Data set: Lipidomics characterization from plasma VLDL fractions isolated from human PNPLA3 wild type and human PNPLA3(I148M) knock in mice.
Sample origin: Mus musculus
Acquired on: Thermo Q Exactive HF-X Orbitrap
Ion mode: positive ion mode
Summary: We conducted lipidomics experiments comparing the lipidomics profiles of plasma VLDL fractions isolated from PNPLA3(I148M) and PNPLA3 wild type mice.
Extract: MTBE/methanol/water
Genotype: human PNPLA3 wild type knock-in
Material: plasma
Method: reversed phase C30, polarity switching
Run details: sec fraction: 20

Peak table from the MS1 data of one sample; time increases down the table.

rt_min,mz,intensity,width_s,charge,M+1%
1.12,285.131,4.2e5,14,-,-
1.12,230.144,3.5e5,8,-,-
1.12,251.125,2.7e5,11,-,-
1.12,341.136,1.9e5,12,-,-
1.12,250.166,1.8e5,11,-,-
1.12,470.351,1.2e5,11,-,-
1.14,222.147,1.8e5,9,-,-
1.14,351.178,1.6e5,13,-,-
1.14,291.157,1.3e5,12,-,-
1.15,301.162,2.3e5,10,-,-
1.15,255.120,2.3e5,9,-,-
1.15,307.151,1.5e5,15,-,-
1.15,207.138,1.5e5,10,-,-
1.15,213.148,1.4e5,9,-,-
1.15,341.157,1.2e5,8,-,-
1.15,277.105,1.2e5,13,-,-
1.15,311.256,1.2e5,13,-,-
1.15,308.170,1.2e5,6,-,-
1.17,326.254,3.6e5,9,-,-
1.17,265.141,3.0e5,10,-,-
1.17,329.193,2.8e5,15,-,-
1.17,283.152,2.6e5,10,-,-
1.17,259.094,2.6e5,19,-,-
1.17,366.139,2.5e5,17,-,-
1.17,329.157,2.3e5,10,-,-
1.17,271.115,2.1e5,10,-,-
1.17,212.164,1.9e5,11,-,-
1.17,336.202,1.9e5,9,-,-
1.17,337.197,1.7e5,10,-,-
1.17,242.175,1.5e5,15,-,-
1.17,363.285,1.2e5,8,-,-
1.17,253.128,1.2e5,19,-,-
1.17,385.183,1.2e5,7,-,-
1.18,260.201,5.7e5,11,1,22
1.18,216.196,4.1e5,9,-,-
1.18,267.157,3.7e5,12,-,-
1.18,214.180,3.5e5,12,-,-
1.18,234.185,3.2e5,12,-,-
1.18,346.252,3.2e5,9,-,-
1.18,243.156,3.1e5,12,-,-
